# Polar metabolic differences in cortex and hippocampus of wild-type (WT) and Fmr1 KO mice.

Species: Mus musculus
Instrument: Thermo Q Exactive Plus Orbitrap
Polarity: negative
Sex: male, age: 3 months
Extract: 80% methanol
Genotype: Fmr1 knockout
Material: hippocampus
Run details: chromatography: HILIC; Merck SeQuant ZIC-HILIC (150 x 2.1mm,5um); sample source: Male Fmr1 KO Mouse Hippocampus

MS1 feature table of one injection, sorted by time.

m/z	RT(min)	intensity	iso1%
642.551	1.98	1.2e5	-
642.300	1.98	9.2e4	91
643.052	1.98	4.6e4	-
105.045	2.00	3.2e5	-
92.024	2.00	2.6e5	-
107.043	2.00	2.5e5	-
107.024	2.00	2.3e5	-
163.062	2.00	2.3e5	-
82.040	2.00	2.1e5	-
147.067	2.00	2.0e5	-
162.066	2.00	1.8e5	-
175.062	2.00	1.6e5	-
173.082	2.00	1.6e5	-
172.062	2.00	1.4e5	-
189.077	2.00	1.3e5	-
108.019	2.00	1.2e5	-
137.035	2.00	1.1e5	-
343.213	2.00	8.8e4	22
391.285	2.00	8.1e4	-
225.089	2.00	7.8e4	-
515.681	2.00	7.1e4	-
346.106	2.00	6.6e4	-
213.078	2.00	6.4e4	-
95.979	2.00	6.1e4	-
341.127	2.00	4.2e4	-
277.156	2.00	4.2e4	-
635.039	2.00	3.8e4	-
225.007	2.00	3.7e4	-
355.159	2.00	3.5e4	-
682.259	2.00	1.4e5	42
843.068	2.02	2.5e5	-
344.035	2.02	2.5e5	-
624.535	2.02	2.1e5	-
369.229	2.02	1.3e5	21
514.673	2.02	1.3e5	44
631.544	2.02	7.7e4	-
405.265	2.02	5.6e4	-
352.549	2.02	4.5e4	-
243.171	2.02	4.2e4	-
372.546	2.02	4.1e4	-
234.696	2.02	3.9e4	-
378.242	2.03	1.8e5	16
624.284	2.03	1.7e5	-
501.666	2.03	1.1e5	40
639.055	2.03	6.2e4	-
422.157	2.03	5.9e4	-
314.107	2.03	3.6e4	-
550.049	2.04	3.1e5	-
735.708	2.04	3.0e5	69
708.736	2.04	2.7e5	-
228.160	2.04	2.5e5	-
431.229	2.04	2.4e5	26
531.260	2.04	2.3e5	-
225.149	2.04	1.9e5	-
177.090	2.04	1.9e5	-
301.121	2.04	1.8e5	-
175.097	2.04	1.8e5	-
213.022	2.04	1.7e5	-
709.071	2.04	1.7e5	-
239.147	2.04	1.7e5	-
623.194	2.04	1.7e5	38
843.402	2.04	1.6e5	-
177.256	2.04	1.5e5	-
79.856	2.04	1.5e5	-
79.781	2.04	1.5e5	-
601.326	2.04	1.4e5	24
134.046	2.04	1.4e5	-
566.652	2.04	1.2e5	-
958.518	2.04	1.0e5	-
315.023	2.04	9.7e4	-
187.133	2.04	9.5e4	-
154.086	2.04	9.3e4	-
516.183	2.04	9.3e4	-
227.129	2.04	9.0e4	-
380.257	2.04	8.7e4	-
79.818	2.04	8.5e4	-
271.119	2.04	7.7e4	-
525.665	2.04	7.6e4	48
695.569	2.04	6.5e4	-
255.124	2.04	6.5e4	-
258.171	2.04	6.4e4	-
159.084	2.04	6.1e4	-
471.245	2.04	5.5e4	-
687.060	2.05	2.4e5	80
558.250	2.05	2.4e5	-
558.049	2.05	2.4e5	-
541.446	2.05	1.9e5	-
531.010	2.05	1.9e5	80
697.814	2.05	1.6e5	63
607.783	2.05	1.5e5	68
465.286	2.05	1.4e5	27
617.799	2.05	1.4e5	74
621.041	2.05	1.3e5	-
608.034	2.05	1.3e5	65
563.656	2.05	1.3e5	-
628.302	2.05	1.3e5	-
687.813	2.05	1.2e5	-
271.192	2.05	1.2e5	-
478.228	2.05	1.2e5	-
451.307	2.05	1.1e5	35
